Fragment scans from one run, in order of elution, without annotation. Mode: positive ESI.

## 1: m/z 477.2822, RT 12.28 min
strong (>30%): 475.402 477.278
medium (5-30%): 93.072 101.060 121.105 153.003 171.018 183.061 322.037 393.287

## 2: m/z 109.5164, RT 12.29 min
strong (>30%): 88.005 97.011 106.016
medium (5-30%): 79.000 80.941 88.118 89.000 96.014 98.012 107.019

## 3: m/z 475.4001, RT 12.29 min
strong (>30%): 475.401
medium (5-30%): 137.008 140.067 141.135 183.011 278.942 308.806 391.306 393.000 473.265

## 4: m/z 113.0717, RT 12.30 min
strong (>30%): 79.998 89.003 98.008 113.072
medium (5-30%): 83.060 90.001 91.003 102.014 107.013 110.017

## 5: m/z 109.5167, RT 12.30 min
strong (>30%): 88.006 97.011 106.015
medium (5-30%): 79.001 80.942 83.997 87.008 98.015 100.016 107.020

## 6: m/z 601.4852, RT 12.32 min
strong (>30%): 97.066 144.077 181.090 197.014 198.990 207.101 213.007 228.999 237.106 598.334

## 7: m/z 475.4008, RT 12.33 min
strong (>30%): 83.050 83.086 107.966 121.014 123.079 153.005 171.016 317.169 413.228 475.400

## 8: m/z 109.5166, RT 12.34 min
strong (>30%): 88.006 97.011 106.016
medium (5-30%): 78.998 80.941 83.998 90.937 98.002 98.016 98.952

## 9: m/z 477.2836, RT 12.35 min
strong (>30%): 121.015 477.279
medium (5-30%): 137.010 138.008 223.120 253.103 277.181 301.079 329.160 475.404

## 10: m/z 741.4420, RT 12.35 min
strong (>30%): 741.445
medium (5-30%): 85.104 135.081 137.061 177.087 243.082 256.062 301.218 738.508 738.550

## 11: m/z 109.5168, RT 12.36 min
strong (>30%): 88.006 97.011 98.013 106.016
medium (5-30%): 79.000 80.942 82.939 87.006 100.018 107.009

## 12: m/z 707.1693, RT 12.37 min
strong (>30%): 707.170
medium (5-30%): 149.046 223.064 227.042 299.059 360.055 371.106 373.094 374.093 705.475

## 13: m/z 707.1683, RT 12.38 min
strong (>30%): 707.166
medium (5-30%): 223.064 225.057 299.063 356.073 357.065 372.102 373.097 429.086 447.122

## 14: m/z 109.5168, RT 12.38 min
strong (>30%): 88.006 97.012
medium (5-30%): 79.001 80.943 81.045 87.003 89.006 96.012 98.013 106.017

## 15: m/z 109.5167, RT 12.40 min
strong (>30%): 88.007 97.011 106.017
medium (5-30%): 79.001 80.941 83.999 87.003 98.009 98.950
weak (<5%): 96.012

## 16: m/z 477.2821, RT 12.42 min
strong (>30%): 477.284
medium (5-30%): 107.970 109.074 132.981 135.077 155.018 171.013 251.051 433.310 475.401

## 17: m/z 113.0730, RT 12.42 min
strong (>30%): 83.062 89.003 98.009 102.012 107.015 113.072
medium (5-30%): 80.000 91.005 99.006 101.013

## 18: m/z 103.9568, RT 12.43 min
strong (>30%): 79.000 91.001 93.956 94.002 101.056 103.958

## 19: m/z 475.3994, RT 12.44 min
strong (>30%): 121.015 137.007 473.289 475.403
medium (5-30%): 152.999 193.168 208.202 251.006 253.141 355.025

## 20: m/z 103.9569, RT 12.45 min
strong (>30%): 88.506 93.958

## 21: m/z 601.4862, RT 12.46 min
strong (>30%): 179.002 180.986 194.998 195.066 210.992 213.009 229.003 599.329 599.444 601.484

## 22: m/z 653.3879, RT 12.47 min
strong (>30%): 653.388
medium (5-30%): 541.935 637.541
weak (<5%): 97.066 113.063 137.011 162.046 430.093 569.268 650.436

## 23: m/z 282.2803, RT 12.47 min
strong (>30%): 282.281
medium (5-30%): 95.087 107.966 109.102 119.088 121.106 126.103 149.054 203.104 247.251

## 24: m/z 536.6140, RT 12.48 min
strong (>30%): 536.614
medium (5-30%): 273.800 279.117 282.279 426.795 487.809 489.806 490.804 507.802 534.387

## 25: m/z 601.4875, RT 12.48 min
strong (>30%): 179.003 229.001 601.484
medium (5-30%): 121.017 132.992 181.001 194.997 210.992 230.997 339.153

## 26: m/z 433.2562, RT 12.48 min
strong (>30%): 433.257
medium (5-30%): 90.978 179.061 180.983 214.990 229.003 230.002 281.108 388.773 431.197

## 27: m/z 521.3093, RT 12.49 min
strong (>30%): 521.308
medium (5-30%): 109.100 113.060 169.083 205.082 207.035 350.201 507.421 508.411 519.380

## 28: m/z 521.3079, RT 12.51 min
strong (>30%): 521.310
medium (5-30%): 281.053 519.286
weak (<5%): 109.104 137.134 139.114 155.110 171.041 296.339 487.423

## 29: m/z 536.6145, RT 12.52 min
strong (>30%): 489.811 536.613
medium (5-30%): 215.008 274.804 283.275 318.795 487.812 507.817 533.455 534.605

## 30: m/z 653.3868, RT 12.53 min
strong (>30%): 653.385
weak (<5%): 85.103 271.151 282.285 301.113 394.304 625.754 650.397 651.102 651.453

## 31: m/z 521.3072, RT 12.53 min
strong (>30%): 521.306
medium (5-30%): 268.299 507.420
weak (<5%): 125.022 166.098 178.156 207.102 265.086 323.143 376.204

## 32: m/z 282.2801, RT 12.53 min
strong (>30%): 97.103 282.282
medium (5-30%): 86.060 95.091 109.105 135.120 141.134 233.905 277.908 279.898

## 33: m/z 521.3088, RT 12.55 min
strong (>30%): 521.312
medium (5-30%): 209.080 268.297 507.413 519.297
weak (<5%): 136.117 267.015 506.448 506.576 518.263

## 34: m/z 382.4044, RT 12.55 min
strong (>30%): 382.405
medium (5-30%): 181.087 244.092 340.358
weak (<5%): 121.101 187.098 193.083 201.069 293.159 302.804

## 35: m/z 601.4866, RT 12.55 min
strong (>30%): 601.485
medium (5-30%): 164.990 179.003 180.980 195.996 197.014 198.994 229.002 263.152 599.339

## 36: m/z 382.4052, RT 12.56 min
strong (>30%): 382.402
medium (5-30%): 83.023 137.057 140.991 167.144 178.973 211.046 215.121 263.121 340.356

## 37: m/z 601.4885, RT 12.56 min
strong (>30%): 133.086 179.005 180.003 181.080 194.998 196.976 211.994 214.985 229.002 559.383

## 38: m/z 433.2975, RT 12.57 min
strong (>30%): 137.063 179.002 192.986 194.997 197.006 198.993 232.996 267.088 380.278 431.287

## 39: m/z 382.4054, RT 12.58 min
strong (>30%): 382.405
medium (5-30%): 80.949 145.104 188.111 253.108 327.140 380.185
weak (<5%): 202.032 237.112 281.144

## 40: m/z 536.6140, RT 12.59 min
strong (>30%): 536.611
medium (5-30%): 85.104 123.045 282.279 371.105 381.799 426.801 489.807 491.810 534.416

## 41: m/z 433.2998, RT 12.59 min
strong (>30%): 194.994 197.011 393.294 433.302
medium (5-30%): 164.986 226.963 299.059 386.284 391.105 431.443

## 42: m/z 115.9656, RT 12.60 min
strong (>30%): 115.966
medium (5-30%): 75.937 92.951 97.071 101.007 105.957

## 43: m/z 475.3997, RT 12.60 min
strong (>30%): 121.014 171.014 475.396
medium (5-30%): 90.977 123.037 137.009 172.013 172.957 277.139 407.312

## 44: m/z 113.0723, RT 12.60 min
strong (>30%): 89.003 98.009 113.072
medium (5-30%): 79.999 83.062 90.002 99.006 107.012 108.011 110.018

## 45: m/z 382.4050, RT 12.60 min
strong (>30%): 382.404
medium (5-30%): 80.949 83.022 123.042 127.114 161.992 267.128 291.129 331.256 340.353

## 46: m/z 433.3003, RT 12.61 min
strong (>30%): 164.986 166.980 194.997 196.979 213.008 229.005 269.099 431.197 433.302
medium (5-30%): 197.012

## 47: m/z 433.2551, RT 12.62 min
strong (>30%): 433.258
medium (5-30%): 179.002 210.990 213.006 229.003 247.015 267.126 277.138 393.306 431.288

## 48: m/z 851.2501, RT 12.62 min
strong (>30%): 355.069 808.003
medium (5-30%): 285.024 299.059 356.073 371.099 429.091 446.126 675.978 809.011

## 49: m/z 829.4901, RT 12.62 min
strong (>30%): 829.493
medium (5-30%): 149.099 197.012 269.104 327.273 416.169 759.654 792.262 797.655 809.616

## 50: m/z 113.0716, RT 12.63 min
strong (>30%): 89.003 98.008 113.072
medium (5-30%): 90.002 91.001 99.007 107.014 108.014 109.014 110.016

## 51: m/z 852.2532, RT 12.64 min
strong (>30%): 371.101 808.003
medium (5-30%): 223.066 225.045 299.059 355.071 372.104 675.998 809.007 850.047

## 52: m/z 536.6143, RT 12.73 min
strong (>30%): 489.811 536.614
medium (5-30%): 282.278 283.032 283.283 336.793 471.799 477.286 487.808 534.588

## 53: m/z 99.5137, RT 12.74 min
strong (>30%): 88.006 97.011 98.008
medium (5-30%): 79.002 79.069 79.997 83.998 89.004 94.001 97.956

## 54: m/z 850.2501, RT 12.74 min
strong (>30%): 223.065 281.052 299.064 355.070 371.102 445.117 808.002
medium (5-30%): 266.997 285.009 356.074

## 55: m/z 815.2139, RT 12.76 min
strong (>30%): 299.061 355.070 356.072
medium (5-30%): 149.046 225.046 239.096 281.053 285.010 300.062 357.069

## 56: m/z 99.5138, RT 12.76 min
strong (>30%): 88.005 97.010 98.008
medium (5-30%): 79.001 81.046 89.003

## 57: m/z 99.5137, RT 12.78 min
strong (>30%): 88.005 97.010 98.009
medium (5-30%): 79.001 84.995 89.003 92.009

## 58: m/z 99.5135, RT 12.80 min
strong (>30%): 88.005 97.010 98.008
medium (5-30%): 78.997 89.003

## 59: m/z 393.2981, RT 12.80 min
strong (>30%): 393.297
medium (5-30%): 125.095 184.076 220.143 354.369 359.141 391.162 391.202
weak (<5%): 89.062 190.160

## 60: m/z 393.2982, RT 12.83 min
strong (>30%): 393.298
medium (5-30%): 391.201
weak (<5%): 121.106 123.042 193.084 203.130 223.063 281.173 388.783 391.255

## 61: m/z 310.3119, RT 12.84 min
strong (>30%): 79.057 80.949 83.085 95.089 97.101 170.057 181.086 191.031 293.242 293.288

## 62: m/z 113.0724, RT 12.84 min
strong (>30%): 89.003 98.009 107.013 113.072
medium (5-30%): 83.062 84.996 90.005 99.004 108.014 110.018

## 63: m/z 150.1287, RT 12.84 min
strong (>30%): 150.129
medium (5-30%): 81.050 122.098 123.968 133.929
weak (<5%): 92.906 105.069 118.969 121.079 139.098

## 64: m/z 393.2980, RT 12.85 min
strong (>30%): 393.297
medium (5-30%): 123.081 391.156
weak (<5%): 113.097 209.078 322.252 335.194 383.198 391.207 391.266

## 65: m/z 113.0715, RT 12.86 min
strong (>30%): 83.063 89.003 98.008 107.013 110.017 113.071
medium (5-30%): 79.999 90.003 98.999 108.013

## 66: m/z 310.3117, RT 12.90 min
strong (>30%): 83.086 97.104 137.057 170.154 175.149 223.095 253.100 253.143 293.289 310.311

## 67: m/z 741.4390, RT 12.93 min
strong (>30%): 741.440
medium (5-30%): 139.040 224.989 241.989 267.909 299.062 429.078 504.114 505.097 739.366

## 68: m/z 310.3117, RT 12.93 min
strong (>30%): 123.119 293.286 310.310
medium (5-30%): 80.024 91.043 97.102 111.082 151.003 193.079 209.185

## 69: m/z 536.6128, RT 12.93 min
strong (>30%): 536.612
medium (5-30%): 201.865 282.274 283.285 379.774 408.791 487.814 489.811 507.821 534.371

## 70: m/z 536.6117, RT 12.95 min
strong (>30%): 489.807 536.613
medium (5-30%): 123.081 282.282 316.799 318.794 381.803 426.791 471.797 507.815

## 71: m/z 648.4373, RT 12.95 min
strong (>30%): 89.061 121.023 179.105 193.111 263.166 401.070 639.387 645.444 646.453 648.428

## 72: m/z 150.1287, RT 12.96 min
strong (>30%): 150.129
medium (5-30%): 116.974 122.097 135.105
weak (<5%): 80.952 107.965 116.950 123.965 124.968 134.964

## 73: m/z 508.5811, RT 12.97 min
strong (>30%): 508.583
medium (5-30%): 141.086 152.115 191.871 233.031 318.009 339.103 353.182 401.046 506.249

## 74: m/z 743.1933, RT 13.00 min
strong (>30%): 149.045 299.063 300.063 741.441
medium (5-30%): 147.066 281.052 355.073 359.032 503.108 504.107

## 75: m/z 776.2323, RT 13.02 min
strong (>30%): 225.044 281.051 285.010 297.082 299.063 355.074 356.070 371.100 372.101 693.988

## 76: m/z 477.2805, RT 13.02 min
strong (>30%): 477.284
medium (5-30%): 123.044 132.989 137.010 171.015 198.189 267.175 359.094 430.157 475.396

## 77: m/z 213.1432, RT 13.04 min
strong (>30%): 213.145
medium (5-30%): 96.080 121.099 129.049 130.930 145.046 147.038 179.098 192.935 200.060

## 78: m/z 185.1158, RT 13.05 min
strong (>30%): 114.957 161.969 185.116
medium (5-30%): 115.964 116.952 116.972 126.966 143.961 163.969 179.982

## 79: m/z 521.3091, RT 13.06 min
strong (>30%): 521.308
medium (5-30%): 268.259 295.152 507.410 518.359 519.292
weak (<5%): 173.139 200.141 221.003 271.116

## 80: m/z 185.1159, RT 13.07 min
strong (>30%): 114.957 117.979 161.969 185.116
medium (5-30%): 116.975 117.962 126.968 132.968 143.962 181.977

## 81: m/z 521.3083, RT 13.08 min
strong (>30%): 521.310
medium (5-30%): 80.951 90.974 282.281 507.428 519.310 519.544
weak (<5%): 165.936 216.925 300.065

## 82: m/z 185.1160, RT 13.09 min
strong (>30%): 114.958 117.980 143.960 185.117
medium (5-30%): 115.967 118.969 127.975 145.955 161.970 162.977

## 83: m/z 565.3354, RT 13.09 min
strong (>30%): 565.333
medium (5-30%): 80.950 123.121 231.017 310.324 353.149 369.069 398.137 400.722 521.524

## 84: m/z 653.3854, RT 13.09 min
strong (>30%): 653.385
medium (5-30%): 89.060 164.002 282.890 371.159 468.831 484.132 642.505 650.406 651.245

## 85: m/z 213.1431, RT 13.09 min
strong (>30%): 213.140
medium (5-30%): 123.114 127.031 129.050 145.041 148.111 154.171 166.981 170.042 197.109

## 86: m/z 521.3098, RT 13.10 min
strong (>30%): 521.306
medium (5-30%): 111.084 129.055 214.162 221.089 339.141 445.766 519.198 519.266 519.345

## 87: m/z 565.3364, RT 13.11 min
strong (>30%): 565.338
medium (5-30%): 151.113 155.032 158.968 232.131 399.781 467.314 524.408 563.316 563.398

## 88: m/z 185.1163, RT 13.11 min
strong (>30%): 114.957 116.973 143.960 161.971 185.115
medium (5-30%): 115.964 117.982 118.965 132.967 163.966

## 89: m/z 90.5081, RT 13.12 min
strong (>30%): 88.006
medium (5-30%): 79.002 79.997 89.004
weak (<5%): 84.994

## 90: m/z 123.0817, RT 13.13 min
strong (>30%): 123.082
medium (5-30%): 103.955 105.957 115.967
weak (<5%): 81.073 95.903 104.955 105.073 116.974 120.018

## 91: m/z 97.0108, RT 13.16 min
strong (>30%): 88.005 97.010
medium (5-30%): 78.998 86.020 88.112

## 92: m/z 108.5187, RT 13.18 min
strong (>30%): 98.014
medium (5-30%): 80.940 96.986 97.010 98.953 106.017 107.017
weak (<5%): 83.998 88.008 89.951

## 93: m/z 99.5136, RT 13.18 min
strong (>30%): 88.006 89.003 97.011 98.008
medium (5-30%): 79.001 79.997

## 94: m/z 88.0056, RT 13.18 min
strong (>30%): 75.001 76.002 76.935 84.004 88.006
medium (5-30%): 75.936

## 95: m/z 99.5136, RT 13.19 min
strong (>30%): 88.006 97.011 98.008
medium (5-30%): 79.000 79.997 89.004

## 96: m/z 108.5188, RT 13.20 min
strong (>30%): 97.010 98.015
medium (5-30%): 83.997 87.009 88.006 92.069 105.925 106.016
weak (<5%): 77.940 79.002

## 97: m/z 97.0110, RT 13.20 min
strong (>30%): 88.006 97.011
medium (5-30%): 79.000 85.009 94.001 94.018
weak (<5%): 80.938

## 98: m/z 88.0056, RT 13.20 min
strong (>30%): 79.000 85.010 88.006
medium (5-30%): 77.940

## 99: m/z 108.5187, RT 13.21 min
strong (>30%): 97.010 98.015
medium (5-30%): 80.941 85.008 87.009 88.006 106.016
weak (<5%): 79.001

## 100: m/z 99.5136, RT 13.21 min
strong (>30%): 88.005 97.011 98.008
medium (5-30%): 79.000 79.998 83.999 89.003
weak (<5%): 90.003 94.001

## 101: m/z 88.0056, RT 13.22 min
strong (>30%): 84.000 88.007
medium (5-30%): 85.004

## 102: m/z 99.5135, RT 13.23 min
strong (>30%): 88.005 89.003 97.011 98.009
medium (5-30%): 79.001 79.998
weak (<5%): 79.019 84.000 93.003

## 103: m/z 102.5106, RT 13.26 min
strong (>30%): 79.020 88.025 97.029
medium (5-30%): 80.015 82.995 91.002 94.013 99.009 100.008 101.000

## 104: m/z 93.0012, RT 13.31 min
strong (>30%): 91.002
medium (5-30%): 81.998 86.994 89.003 90.002
weak (<5%): 86.942 90.981 91.108

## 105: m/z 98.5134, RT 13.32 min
strong (>30%): 87.005 88.006 96.011 97.011
medium (5-30%): 78.000 79.003 86.010 89.002
weak (<5%): 82.997 83.998

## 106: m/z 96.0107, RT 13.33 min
strong (>30%): 85.007 92.003 92.998 94.012
medium (5-30%): 74.990 83.996 87.006 93.934 96.011

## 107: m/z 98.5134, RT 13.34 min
strong (>30%): 87.005 96.011 97.010
medium (5-30%): 78.000 79.001 88.006
weak (<5%): 79.019 82.999 88.026 89.004

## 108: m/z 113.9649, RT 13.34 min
strong (>30%): 90.949 91.002 102.011 113.965
medium (5-30%): 90.003 92.003 99.008 100.007 100.946 103.011

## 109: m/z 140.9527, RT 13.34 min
strong (>30%): 140.953
medium (5-30%): 97.971 113.965 126.973 131.976
weak (<5%): 116.972 117.946 128.956 130.969 131.953

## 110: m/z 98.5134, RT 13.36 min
strong (>30%): 87.005 96.010
medium (5-30%): 78.000 79.001 88.005 97.011
weak (<5%): 82.998 86.007 88.027 89.005

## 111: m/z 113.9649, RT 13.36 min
strong (>30%): 90.949 91.003 113.965
medium (5-30%): 92.000 99.007 100.007 102.010 103.010 108.014 111.016

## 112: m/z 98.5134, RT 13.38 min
strong (>30%): 87.005 96.011 97.010
medium (5-30%): 78.000 88.005 90.949
weak (<5%): 79.002 86.009 89.002 95.012

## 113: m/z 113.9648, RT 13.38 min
strong (>30%): 90.949 91.003 113.965
medium (5-30%): 81.997 90.002 92.001 100.944 102.011 103.010 111.017

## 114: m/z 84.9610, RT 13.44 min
strong (>30%): 84.961
medium (5-30%): 80.998 82.980

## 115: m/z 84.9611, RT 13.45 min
strong (>30%): 84.961
medium (5-30%): 75.013

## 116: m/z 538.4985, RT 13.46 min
strong (>30%): 507.500
medium (5-30%): 342.919 364.860 442.494 453.951 480.486 498.494 507.999 511.394 516.507

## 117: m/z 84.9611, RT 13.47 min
strong (>30%): 84.961
weak (<5%): 77.998 82.979

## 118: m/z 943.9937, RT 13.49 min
strong (>30%): 214.918 943.998
medium (5-30%): 140.990 296.848 435.156 451.186 604.306 705.717 741.432 828.882

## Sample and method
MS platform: maXis 4G
Study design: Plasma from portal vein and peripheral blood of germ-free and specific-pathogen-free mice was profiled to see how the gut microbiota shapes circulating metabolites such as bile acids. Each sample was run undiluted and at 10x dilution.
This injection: run type: blank
Title: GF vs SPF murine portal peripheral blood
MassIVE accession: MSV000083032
